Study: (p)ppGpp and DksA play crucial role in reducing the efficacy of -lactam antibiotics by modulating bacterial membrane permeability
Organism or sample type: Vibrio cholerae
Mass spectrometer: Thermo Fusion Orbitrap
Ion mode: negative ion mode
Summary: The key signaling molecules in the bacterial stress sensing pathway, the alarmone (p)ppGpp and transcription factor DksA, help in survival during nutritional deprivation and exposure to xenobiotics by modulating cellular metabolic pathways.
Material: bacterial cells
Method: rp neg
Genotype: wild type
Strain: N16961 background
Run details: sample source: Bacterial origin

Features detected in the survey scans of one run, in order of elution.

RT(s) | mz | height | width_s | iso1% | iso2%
95 | 250.976 | 6.8e3 | 12 | - | -
95 | 425.912 | 6.6e3 | 12 | - | -
95 | 269.845 | 6.0e3 | 46 | - | -
95 | 167.021 | 5.7e3 | 11 | - | -
95 | 379.906 | 5.6e3 | 14 | - | -
95 | 112.040 | 5.5e3 | 14 | - | -
95 | 267.929 | 5.3e3 | 14 | - | -
95 | 342.960 | 5.2e3 | 12 | - | -
95 | 240.903 | 4.9e3 | 55 | - | -
95 | 310.979 | 4.7e3 | 11 | - | -
95 | 248.887 | 4.1e3 | 25 | - | -
95 | 296.963 | 3.8e3 | 12 | - | -
95 | 343.894 | 3.8e3 | 51 | - | -
97 | 173.009 | 2.7e4 | 14 | - | -
97 | 275.997 | 2.6e4 | 14 | - | -
97 | 279.908 | 2.4e4 | 16 | - | -
97 | 221.067 | 2.1e4 | 12 | - | -
97 | 405.029 | 1.9e4 | 12 | - | -
97 | 435.958 | 1.9e4 | 7 | - | -
97 | 171.030 | 1.8e4 | 21 | - | -
97 | 144.923 | 1.7e4 | 67 | - | -
97 | 199.941 | 1.6e4 | 16 | - | -
97 | 312.927 | 1.3e4 | 16 | - | -
97 | 257.043 | 1.3e4 | 12 | - | -
97 | 274.972 | 1.2e4 | 16 | - | -
97 | 270.960 | 1.1e4 | 16 | - | -
97 | 290.945 | 1.1e4 | 16 | - | -
97 | 306.927 | 1.0e4 | 16 | - | -
97 | 101.941 | 9.4e3 | 97 | - | -
97 | 457.940 | 9.1e3 | 7 | - | -
97 | 284.063 | 8.7e3 | 12 | - | -
97 | 434.859 | 8.3e3 | 14 | - | -
97 | 427.011 | 7.6e3 | 9 | - | -
97 | 85.029 | 7.3e3 | 44 | - | -
97 | 314.927 | 6.5e3 | 14 | - | -
97 | 276.929 | 6.3e3 | 14 | - | -
97 | 281.905 | 6.0e3 | 12 | - | -
97 | 389.862 | 5.5e3 | 12 | - | -
97 | 284.838 | 5.4e3 | 39 | - | -
97 | 374.914 | 4.8e3 | 16 | - | -
97 | 157.863 | 4.1e3 | 21 | - | -
97 | 382.914 | 3.1e3 | 11 | - | -
99 | 129.936 | 1.2e4 | 48 | - | -
99 | 169.012 | 1.1e4 | 16 | - | -
99 | 232.988 | 8.8e3 | 16 | - | -
99 | 229.937 | 8.3e3 | 14 | - | -
99 | 149.045 | 6.6e3 | 14 | - | -
99 | 166.924 | 6.0e3 | 32 | - | -
99 | 104.928 | 3.6e3 | 23 | - | -
99 | 161.962 | 3.4e3 | 12 | - | -
99 | 334.880 | 3.2e3 | 11 | - | -
99 | 250.921 | 2.8e3 | 11 | - | -
99 | 369.861 | 2.5e3 | 16 | - | -
100 | 173.926 | 1.6e4 | 58 | - | -
100 | 173.057 | 7.3e3 | 16 | - | -
100 | 245.114 | 4.0e3 | 12 | - | -
100 | 257.919 | 3.6e3 | 28 | - | -
100 | 617.227 | 3.1e3 | 42 | - | -
102 | 133.051 | 8.7e3 | 23 | - | -
102 | 277.877 | 8.1e3 | 55 | - | -
102 | 232.859 | 6.9e3 | 53 | - | -
102 | 245.078 | 5.7e3 | 12 | - | -
102 | 185.994 | 5.0e3 | 11 | - | -
102 | 294.954 | 4.2e3 | 12 | - | -
102 | 218.876 | 4.1e3 | 25 | - | -
102 | 257.857 | 3.4e3 | 16 | - | -
104 | 173.009 | 3.2e4 | 16 | - | -
104 | 179.936 | 2.0e4 | 71 | - | -
104 | 136.028 | 1.7e4 | 11 | - | -
104 | 181.037 | 1.4e4 | 11 | - | -
104 | 260.916 | 1.2e4 | 67 | - | -
104 | 91.013 | 1.1e4 | 11 | - | -
104 | 143.935 | 1.1e4 | 71 | - | -
104 | 220.009 | 1.0e4 | 9 | - | -
104 | 92.025 | 1.0e4 | 11 | - | -
104 | 323.900 | 9.7e3 | 53 | - | -
104 | 192.990 | 9.4e3 | 11 | - | -
104 | 325.959 | 7.9e3 | 11 | - | -
104 | 234.956 | 7.7e3 | 11 | - | -
104 | 189.871 | 6.1e3 | 44 | - | -
104 | 306.938 | 6.1e3 | 28 | - | -
104 | 162.893 | 5.1e3 | 147 | - | -
104 | 171.008 | 4.5e3 | 7 | - | -
104 | 244.885 | 4.2e3 | 14 | - | -
104 | 247.885 | 3.9e3 | 11 | - | -
104 | 160.893 | 3.6e3 | 65 | - | -
104 | 117.936 | 3.3e3 | 39 | - | -
104 | 329.839 | 3.3e3 | 18 | - | -
104 | 190.888 | 3.2e3 | 9 | - | -
106 | 271.006 | 2.9e4 | 11 | - | -
106 | 275.880 | 2.4e4 | 51 | - | -
106 | 224.921 | 1.7e4 | 58 | - | -
106 | 279.954 | 1.2e4 | 11 | - | -
106 | 347.941 | 1.1e4 | 16 | - | -
106 | 213.013 | 1.0e4 | 12 | - | -
106 | 231.871 | 1.0e4 | 50 | - | -
106 | 287.996 | 7.6e3 | 7 | - | -
106 | 209.949 | 5.7e3 | 46 | - | -
106 | 289.886 | 5.4e3 | 48 | - | -
106 | 443.831 | 4.7e3 | 32 | - | -
106 | 223.963 | 4.6e3 | 46 | - | -
106 | 74.025 | 4.6e3 | 30 | - | -
106 | 288.877 | 4.0e3 | 9 | - | -
106 | 414.790 | 3.8e3 | 16 | - | -
106 | 333.938 | 3.4e3 | 12 | - | -
108 | 196.023 | 2.8e4 | 12 | - | -
108 | 267.848 | 2.7e4 | 48 | - | -
108 | 197.902 | 2.5e4 | 83 | - | -
108 | 229.874 | 2.4e4 | 51 | - | -
108 | 163.941 | 1.8e4 | 166 | - | -
108 | 91.014 | 1.6e4 | 11 | - | -
108 | 228.960 | 1.5e4 | 48 | - | -
108 | 353.896 | 1.4e4 | 50 | - | -
108 | 326.904 | 1.3e4 | 51 | - | -
108 | 272.958 | 1.3e4 | 12 | - | -
108 | 150.983 | 1.2e4 | 41 | - | -
108 | 203.937 | 1.1e4 | 140 | - | -
108 | 275.906 | 1.0e4 | 48 | - | -
108 | 187.874 | 9.4e3 | 37 | - | -
108 | 163.897 | 7.2e3 | 55 | - | -
108 | 219.863 | 7.0e3 | 44 | - | -
108 | 492.806 | 5.5e3 | 23 | - | -
108 | 237.908 | 5.5e3 | 32 | - | -
108 | 228.905 | 4.5e3 | 25 | - | -
108 | 342.825 | 4.4e3 | 32 | - | -
108 | 264.010 | 3.9e3 | 9 | - | -
108 | 290.874 | 3.8e3 | 9 | - | -
108 | 396.891 | 3.8e3 | 42 | - | -
108 | 141.056 | 3.7e3 | 27 | - | -
108 | 196.922 | 3.7e3 | 11 | - | -
108 | 203.844 | 3.7e3 | 16 | - | -
108 | 327.859 | 3.4e3 | 25 | - | -
108 | 188.942 | 3.0e3 | 12 | - | -
109 | 352.854 | 3.1e4 | 62 | - | -
109 | 207.919 | 1.8e4 | 64 | - | -
109 | 163.847 | 8.8e3 | 32 | - | -
109 | 126.881 | 5.9e3 | 51 | - | -
109 | 439.889 | 5.4e3 | 46 | - | -
109 | 217.850 | 4.8e3 | 34 | - | -
109 | 378.919 | 4.7e3 | 25 | - | -
109 | 154.928 | 4.4e3 | 9 | - | -
109 | 330.899 | 4.4e3 | 48 | - | -
109 | 182.919 | 4.4e3 | 23 | - | -
109 | 128.878 | 4.1e3 | 32 | - | -
109 | 177.845 | 4.1e3 | 14 | - | -
109 | 95.025 | 3.3e3 | 19 | - | -
111 | 236.930 | 2.2e4 | 204 | - | -
111 | 247.046 | 1.4e4 | 18 | - | -
111 | 309.857 | 1.2e4 | 71 | - | -
111 | 288.120 | 7.1e3 | 12 | - | -
111 | 91.235 | 5.4e3 | 21 | - | -
111 | 311.852 | 4.9e3 | 58 | - | -
111 | 391.888 | 3.1e3 | 39 | - | -
113 | 160.061 | 3.2e4 | 12 | - | -
113 | 261.851 | 8.7e3 | 71 | - | -
113 | 372.070 | 8.0e3 | 23 | - | -
113 | 295.904 | 7.5e3 | 19 | - | -
113 | 416.847 | 6.2e3 | 88 | - | -
113 | 106.944 | 2.9e3 | 18 | - | -
115 | 277.937 | 2.3e4 | 12 | - | -
115 | 244.962 | 1.3e4 | 11 | - | -
115 | 214.929 | 1.2e4 | 11 | - | -
115 | 276.978 | 9.9e3 | 11 | - | -
115 | 282.916 | 7.6e3 | 11 | - | -
115 | 326.961 | 6.9e3 | 9 | - | -
115 | 350.904 | 6.2e3 | 11 | - | -
115 | 345.886 | 6.1e3 | 7 | - | -
115 | 297.901 | 5.5e3 | 25 | - | -
115 | 209.935 | 4.8e3 | 62 | - | -
115 | 136.893 | 4.0e3 | 19 | - | -
115 | 290.854 | 3.1e3 | 14 | - | -
116 | 172.962 | 3.2e4 | 9 | - | -
116 | 275.845 | 2.7e4 | 9 | - | -
116 | 252.997 | 2.7e4 | 9 | - | -
116 | 161.009 | 2.5e4 | 11 | - | -
116 | 277.842 | 2.4e4 | 9 | - | -
116 | 231.015 | 2.3e4 | 9 | - | -
116 | 250.979 | 2.3e4 | 11 | - | -
116 | 327.914 | 1.7e4 | 11 | - | -
116 | 335.857 | 1.6e4 | 9 | - | -
116 | 337.854 | 1.3e4 | 9 | - | -
116 | 285.874 | 1.2e4 | 11 | - | -
116 | 260.934 | 1.2e4 | 11 | - | -
116 | 272.961 | 1.1e4 | 11 | - | -
116 | 296.915 | 1.1e4 | 9 | - | -
116 | 554.123 | 1.1e4 | 9 | - | -
116 | 248.983 | 1.0e4 | 11 | - | -
116 | 395.901 | 9.2e3 | 11 | - | -
116 | 355.914 | 8.6e3 | 11 | - | -
116 | 174.959 | 8.4e3 | 7 | - | -
116 | 279.839 | 8.2e3 | 7 | - | -
116 | 287.871 | 8.0e3 | 9 | - | -
116 | 262.935 | 7.3e3 | 9 | - | -
116 | 301.937 | 7.2e3 | 9 | - | -
116 | 204.973 | 6.5e3 | 11 | - | -
116 | 267.969 | 5.8e3 | 7 | - | -
116 | 212.981 | 5.1e3 | 11 | - | -
116 | 340.947 | 5.1e3 | 18 | - | -
116 | 373.919 | 5.0e3 | 11 | - | -
116 | 376.854 | 4.9e3 | 7 | - | -
116 | 228.984 | 4.4e3 | 9 | - | -
116 | 168.887 | 3.9e3 | 18 | - | -
118 | 159.030 | 2.0e4 | 18 | - | -
118 | 365.884 | 8.6e3 | 18 | - | -
118 | 377.896 | 5.2e3 | 9 | - | -
118 | 367.907 | 4.7e3 | 37 | - | -
118 | 159.887 | 4.5e3 | 39 | - | -
118 | 261.813 | 4.3e3 | 39 | - | -
118 | 152.925 | 3.6e3 | 16 | - | -
118 | 181.947 | 3.5e3 | 18 | - | -
118 | 197.852 | 3.4e3 | 11 | - | -
118 | 155.071 | 3.1e3 | 27 | - | -
120 | 394.891 | 9.3e3 | 28 | - | -
120 | 189.040 | 5.8e3 | 9 | - | -
120 | 342.825 | 5.0e3 | 9 | - | -
120 | 286.908 | 4.8e3 | 145 | - | -
120 | 128.878 | 4.7e3 | 7 | - | -
120 | 209.927 | 3.5e3 | 39 | - | -
120 | 90.774 | 3.4e3 | 11 | - | -
120 | 201.113 | 3.2e3 | 14 | - | -
120 | 392.869 | 3.0e3 | 27 | - | -
122 | 258.916 | 2.1e4 | 62 | - | -
122 | 375.844 | 1.0e4 | 27 | - | -
122 | 275.919 | 1.0e4 | 34 | - | -
122 | 164.947 | 8.8e3 | 67 | - | -
122 | 224.909 | 7.4e3 | 48 | - | -
122 | 219.931 | 6.3e3 | 64 | - | -
122 | 223.840 | 5.9e3 | 48 | - | -
122 | 488.829 | 4.7e3 | 37 | - | -
122 | 291.884 | 3.8e3 | 16 | - | -
122 | 411.881 | 3.4e3 | 25 | - | -
122 | 336.859 | 3.3e3 | 21 | - | -
122 | 363.893 | 3.3e3 | 19 | - | -
122 | 194.856 | 3.2e3 | 27 | - | -
123 | 257.914 | 2.8e4 | 165 | - | -
123 | 267.999 | 2.5e4 | 11 | - | -
123 | 314.005 | 2.2e4 | 9 | - | -
123 | 371.901 | 1.8e4 | 57 | - | -
123 | 90.993 | 1.6e4 | 37 | - | -
123 | 205.936 | 1.6e4 | 172 | - | -
123 | 209.834 | 1.5e4 | 50 | - | -
123 | 91.014 | 1.4e4 | 21 | - | -
123 | 420.841 | 1.2e4 | 57 | - | -
123 | 137.036 | 1.2e4 | 14 | - | -
123 | 335.987 | 1.2e4 | 7 | - | -
123 | 309.013 | 9.9e3 | 7 | - | -
123 | 209.919 | 9.8e3 | 67 | - | -
123 | 390.940 | 9.5e3 | 7 | - | -
123 | 228.007 | 8.4e3 | 7 | - | -
123 | 330.995 | 8.2e3 | 7 | - | -
123 | 345.942 | 6.8e3 | 7 | - | -
123 | 91.235 | 6.6e3 | 25 | - | -
123 | 225.017 | 6.5e3 | 7 | - | -
123 | 303.976 | 6.4e3 | 7 | - | -
123 | 325.901 | 5.4e3 | 57 | - | -
123 | 259.934 | 5.1e3 | 32 | - | -
123 | 134.988 | 4.7e3 | 48 | - | -
123 | 168.949 | 4.7e3 | 25 | - | -
123 | 302.899 | 4.7e3 | 41 | - | -
123 | 265.951 | 4.5e3 | 28 | - | -
123 | 163.040 | 4.4e3 | 19 | - | -
123 | 333.938 | 4.0e3 | 9 | - | -
123 | 307.896 | 3.6e3 | 39 | - | -
123 | 331.059 | 3.3e3 | 19 | - | -
125 | 188.056 | 1.1e4 | 11 | - | -
125 | 215.104 | 9.5e3 | 18 | - | -
125 | 208.935 | 8.8e3 | 67 | - | -
125 | 443.865 | 6.4e3 | 34 | - | -
125 | 320.904 | 5.4e3 | 51 | - | -
125 | 148.950 | 5.0e3 | 51 | - | -
125 | 248.887 | 4.9e3 | 7 | - | -
125 | 173.007 | 4.2e3 | 44 | - | -
125 | 136.894 | 3.9e3 | 25 | - | -
125 | 343.867 | 3.9e3 | 12 | - | -
125 | 324.846 | 3.0e3 | 11 | - | -
127 | 216.877 | 1.8e4 | 161 | - | -
127 | 398.049 | 1.4e4 | 21 | - | -
127 | 186.898 | 6.9e3 | 71 | - | -
127 | 178.949 | 4.1e3 | 39 | - | -
127 | 159.894 | 3.7e3 | 19 | - | -
129 | 336.947 | 5.4e3 | 9 | - | -
129 | 252.982 | 3.8e3 | 11 | - | -
129 | 288.928 | 3.4e3 | 9 | - | -
131 | 206.915 | 3.5e4 | 9 | - | -
131 | 200.972 | 3.3e4 | 9 | - | -
131 | 232.988 | 3.3e4 | 9 | - | -
131 | 233.947 | 3.0e4 | 11 | - | -
131 | 251.913 | 2.6e4 | 11 | - | -
131 | 257.947 | 2.6e4 | 9 | 17 | 41
131 | 288.966 | 2.5e4 | 9 | - | -
131 | 300.992 | 2.3e4 | 9 | - | -
131 | 259.004 | 2.2e4 | 9 | - | -
131 | 204.993 | 2.1e4 | 11 | - | -
131 | 278.932 | 1.8e4 | 9 | - | -
131 | 310.947 | 1.8e4 | 7 | - | -
131 | 247.046 | 1.5e4 | 18 | - | -
131 | 233.934 | 1.2e4 | 9 | - | -
131 | 172.954 | 1.1e4 | 9 | - | -
131 | 378.869 | 1.0e4 | 9 | - | -
131 | 220.940 | 9.5e3 | 7 | - | -
131 | 242.892 | 9.3e3 | 7 | - | -
131 | 286.932 | 9.2e3 | 9 | - | -
131 | 214.996 | 8.0e3 | 9 | - | -
131 | 379.912 | 8.0e3 | 11 | - | -
131 | 298.931 | 7.8e3 | 9 | - | -
131 | 397.917 | 7.8e3 | 11 | - | -
131 | 265.919 | 6.6e3 | 9 | - | -
131 | 284.838 | 4.9e3 | 34 | - | -
131 | 368.979 | 3.2e3 | 7 | - | -
132 | 199.805 | 3.3e4 | 32 | - | -
132 | 329.929 | 2.6e4 | 11 | - | -
132 | 355.945 | 2.3e4 | 9 | - | -
132 | 218.945 | 2.0e4 | 11 | - | -
132 | 325.089 | 1.7e4 | 12 | - | -
132 | 284.932 | 1.6e4 | 11 | - | -
132 | 176.975 | 1.5e4 | 11 | - | -
132 | 223.979 | 1.5e4 | 11 | - | -
132 | 301.896 | 1.5e4 | 9 | - | -
132 | 268.959 | 1.4e4 | 11 | - | -
132 | 199.942 | 1.4e4 | 9 | - | -
132 | 236.978 | 1.2e4 | 9 | - | -
132 | 282.971 | 1.2e4 | 9 | - | -
132 | 222.830 | 1.2e4 | 14 | - | -
132 | 208.912 | 1.1e4 | 7 | - | -
132 | 224.827 | 1.1e4 | 12 | - | -
132 | 236.969 | 1.1e4 | 9 | - | -
132 | 256.937 | 1.0e4 | 9 | - | -
132 | 253.910 | 9.7e3 | 9 | - | -
132 | 269.911 | 8.7e3 | 7 | - | -
132 | 268.903 | 8.0e3 | 7 | - | -
132 | 139.001 | 7.3e3 | 11 | - | -
132 | 201.802 | 7.0e3 | 14 | - | -
132 | 303.893 | 5.7e3 | 9 | - | -
132 | 212.885 | 4.5e3 | 57 | - | -
132 | 214.949 | 4.3e3 | 7 | - | -
134 | 126.056 | 8.4e3 | 14 | - | -
134 | 282.841 | 7.6e3 | 32 | - | -
134 | 100.004 | 7.0e3 | 35 | - | -
134 | 352.919 | 6.8e3 | 11 | - | -
134 | 208.916 | 4.7e3 | 7 | - | -
134 | 173.118 | 4.2e3 | 67 | - | -
134 | 141.019 | 3.6e3 | 65 | - | -
136 | 115.040 | 2.6e4 | 96 | - | -
136 | 226.016 | 8.9e3 | 14 | - | -
136 | 262.093 | 6.7e3 | 9 | - | -
136 | 342.964 | 5.1e3 | 11 | - | -
136 | 156.030 | 3.1e3 | 23 | - | -
138 | 144.030 | 1.9e4 | 12 | - | -
138 | 308.099 | 1.5e4 | 16 | - | -
138 | 123.946 | 1.3e4 | 67 | - | -
138 | 245.895 | 1.0e4 | 18 | - | -
138 | 554.123 | 9.6e3 | 16 | - | -
138 | 189.040 | 7.7e3 | 14 | - | -
138 | 234.856 | 5.5e3 | 14 | - | -
138 | 146.931 | 4.4e3 | 150 | - | -
138 | 140.035 | 3.1e3 | 12 | - | -
139 | 242.888 | 8.2e3 | 97 | - | -
139 | 219.863 | 8.1e3 | 90 | - | -
139 | 219.931 | 5.9e3 | 12 | - | -
139 | 168.949 | 5.2e3 | 37 | - | -
139 | 178.949 | 4.9e3 | 44 | - | -
139 | 342.825 | 4.9e3 | 65 | - | -
139 | 183.913 | 3.8e3 | 30 | - | -
139 | 118.932 | 3.1e3 | 32 | - | -
139 | 179.035 | 3.1e3 | 25 | - | -
139 | 309.880 | 3.1e3 | 11 | - | -
139 | 511.792 | 2.4e3 | 19 | - | -
141 | 275.880 | 2.2e4 | 193 | - | -
141 | 125.873 | 2.0e4 | 97 | - | -
141 | 91.013 | 7.7e3 | 14 | - | -
141 | 320.904 | 7.2e3 | 18 | - | -
141 | 220.147 | 6.5e3 | 119 | - | -
141 | 119.907 | 5.4e3 | 37 | - | -
141 | 171.103 | 4.6e3 | 34 | - | -
141 | 182.900 | 4.6e3 | 35 | - | -
141 | 136.894 | 4.2e3 | 16 | - | -
141 | 377.844 | 3.4e3 | 11 | - | -
141 | 190.888 | 3.0e3 | 27 | - | -
141 | 196.922 | 2.6e3 | 21 | - | -
143 | 91.014 | 1.7e4 | 30 | - | -
143 | 424.818 | 8.4e3 | 32 | - | -
143 | 91.235 | 6.3e3 | 58 | - | -
143 | 289.886 | 6.2e3 | 120 | - | -
143 | 492.806 | 5.9e3 | 81 | - | -
143 | 90.774 | 5.4e3 | 30 | - | -
143 | 291.884 | 3.9e3 | 51 | - | -
143 | 228.963 | 3.6e3 | 23 | - | -
145 | 267.848 | 2.8e4 | 225 | - | -
145 | 324.989 | 5.9e3 | 11 | - | -
145 | 269.907 | 4.3e3 | 11 | - | -
145 | 117.936 | 3.8e3 | 21 | - | -
145 | 135.030 | 3.5e3 | 57 | - | -
145 | 257.919 | 3.3e3 | 12 | - | -
145 | 357.873 | 3.2e3 | 27 | - | -
146 | 180.067 | 1.2e4 | 12 | - | -
146 | 356.831 | 8.8e3 | 99 | - | -
146 | 189.871 | 7.6e3 | 92 | - | -
146 | 316.042 | 6.2e3 | 7 | - | -
146 | 367.927 | 5.9e3 | 12 | - | -
146 | 379.037 | 5.9e3 | 12 | - | -
